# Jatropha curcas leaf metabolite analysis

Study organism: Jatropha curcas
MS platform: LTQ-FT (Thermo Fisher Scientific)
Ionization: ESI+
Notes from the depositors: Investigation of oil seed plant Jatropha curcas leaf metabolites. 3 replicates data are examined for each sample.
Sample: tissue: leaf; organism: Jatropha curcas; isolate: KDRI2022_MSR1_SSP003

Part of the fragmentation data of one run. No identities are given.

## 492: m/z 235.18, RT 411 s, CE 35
{"mass_to_charge": [86.09], "y": [100]}

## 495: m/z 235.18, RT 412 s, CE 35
{"mass_to_charge": [86.09], "y": [100]}

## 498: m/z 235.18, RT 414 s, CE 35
{"mass_to_charge": [86.07], "y": [100]}

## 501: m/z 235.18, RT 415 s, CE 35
{"mass_to_charge": [86.07], "y": [100]}

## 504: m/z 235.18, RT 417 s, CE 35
{"mass_to_charge": [86.11], "y": [100]}

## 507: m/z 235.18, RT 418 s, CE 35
{"mass_to_charge": [86.09], "y": [100]}

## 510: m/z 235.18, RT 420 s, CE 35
{"mass_to_charge": [86.18], "y": [100]}

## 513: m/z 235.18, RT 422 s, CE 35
{"mass_to_charge": [86.09], "y": [100]}

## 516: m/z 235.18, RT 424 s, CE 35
{"mass_to_charge": [86.08], "y": [100]}

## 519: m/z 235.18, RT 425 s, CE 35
{"mass_to_charge": [86.08], "y": [100]}

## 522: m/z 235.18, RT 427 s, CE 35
{"mass_to_charge": [86.09], "y": [100]}

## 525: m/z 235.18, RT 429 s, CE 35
{"mass_to_charge": [86.08], "y": [100]}

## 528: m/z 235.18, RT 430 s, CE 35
{"mass_to_charge": [86.11], "y": [100]}

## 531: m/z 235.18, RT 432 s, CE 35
{"mass_to_charge": [86.11], "y": [100]}

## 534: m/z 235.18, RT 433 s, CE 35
{"mass_to_charge": [86.08], "y": [100]}

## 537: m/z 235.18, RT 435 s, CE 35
{"mass_to_charge": [86.09], "y": [100]}

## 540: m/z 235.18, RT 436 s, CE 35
{"mass_to_charge": [86.17], "y": [100]}

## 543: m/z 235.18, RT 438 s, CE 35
{"mass_to_charge": [86.09], "y": [100]}

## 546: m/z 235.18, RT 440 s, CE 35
{"mass_to_charge": [86.10], "y": [100]}

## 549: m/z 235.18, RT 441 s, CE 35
{"mass_to_charge": [86.10], "y": [100]}

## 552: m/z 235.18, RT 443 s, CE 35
{"mass_to_charge": [86.10], "y": [100]}

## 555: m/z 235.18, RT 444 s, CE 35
{"mass_to_charge": [86.09], "y": [100]}

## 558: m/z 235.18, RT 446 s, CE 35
{"mass_to_charge": [86.09], "y": [100]}

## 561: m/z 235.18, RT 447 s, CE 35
{"mass_to_charge": [86.09], "y": [100]}

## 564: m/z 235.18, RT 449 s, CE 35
{"mass_to_charge": [86.09], "y": [100]}

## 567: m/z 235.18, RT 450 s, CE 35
{"mass_to_charge": [86.08], "y": [100]}

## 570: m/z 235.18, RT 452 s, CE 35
{"mass_to_charge": [86.09], "y": [100]}

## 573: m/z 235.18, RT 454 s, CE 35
{"mass_to_charge": [86.10], "y": [100]}

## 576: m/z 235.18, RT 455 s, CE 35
{"mass_to_charge": [86.09], "y": [100]}

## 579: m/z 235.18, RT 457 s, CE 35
{"mass_to_charge": [86.08], "y": [100]}

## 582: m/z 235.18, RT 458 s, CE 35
{"mass_to_charge": [86.09], "y": [100]}

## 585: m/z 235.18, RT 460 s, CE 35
{"mass_to_charge": [86.09], "y": [100]}

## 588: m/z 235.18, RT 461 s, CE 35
{"mass_to_charge": [86.08], "y": [100]}

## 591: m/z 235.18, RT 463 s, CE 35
{"mass_to_charge": [86.10], "y": [100]}

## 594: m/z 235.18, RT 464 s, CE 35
{"mass_to_charge": [86.09], "y": [100]}

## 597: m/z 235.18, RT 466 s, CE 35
{"mass_to_charge": [86.10], "y": [100]}

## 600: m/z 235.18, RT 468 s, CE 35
{"mass_to_charge": [86.10], "y": [100]}

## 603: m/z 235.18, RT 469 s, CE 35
{"mass_to_charge": [86.08], "y": [100]}

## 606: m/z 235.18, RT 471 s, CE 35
{"mass_to_charge": [86.09], "y": [100]}

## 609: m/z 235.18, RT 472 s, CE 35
{"mass_to_charge": [86.08], "y": [100]}

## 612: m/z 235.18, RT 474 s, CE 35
{"mass_to_charge": [86.10], "y": [100]}

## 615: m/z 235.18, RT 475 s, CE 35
{"mass_to_charge": [86.09], "y": [100]}

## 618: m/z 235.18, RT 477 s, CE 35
{"mass_to_charge": [86.10], "y": [100]}

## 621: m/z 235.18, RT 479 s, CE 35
{"mass_to_charge": [86.17], "y": [100]}

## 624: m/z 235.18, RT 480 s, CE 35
{"mass_to_charge": [86.06], "y": [100]}

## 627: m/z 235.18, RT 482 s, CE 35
{"mass_to_charge": [86.09], "y": [100]}

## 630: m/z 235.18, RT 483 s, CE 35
{"mass_to_charge": [86.11], "y": [100]}

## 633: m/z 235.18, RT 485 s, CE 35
{"mass_to_charge": [86.11], "y": [100]}

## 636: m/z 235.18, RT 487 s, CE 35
{"mass_to_charge": [86.09], "y": [100]}

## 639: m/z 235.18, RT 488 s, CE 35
{"mass_to_charge": [86.08], "y": [100]}

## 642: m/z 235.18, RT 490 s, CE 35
{"mass_to_charge": [86.10], "y": [100]}

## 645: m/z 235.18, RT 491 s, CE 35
{"mass_to_charge": [86.11], "y": [100]}

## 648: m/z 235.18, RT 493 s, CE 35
{"mass_to_charge": [86.08], "y": [100]}

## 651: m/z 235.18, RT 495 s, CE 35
{"mass_to_charge": [86.09], "y": [100]}

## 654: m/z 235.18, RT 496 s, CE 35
{"mass_to_charge": [86.08], "y": [100]}

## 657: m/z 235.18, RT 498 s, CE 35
{"mass_to_charge": [86.09], "y": [100]}

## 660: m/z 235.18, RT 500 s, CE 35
{"mass_to_charge": [86.08], "y": [100]}

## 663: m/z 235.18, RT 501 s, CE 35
{"mass_to_charge": [86.10], "y": [100]}

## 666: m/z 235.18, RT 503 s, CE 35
{"mass_to_charge": [86.10], "y": [100]}

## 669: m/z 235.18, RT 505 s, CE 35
{"mass_to_charge": [86.09], "y": [100]}
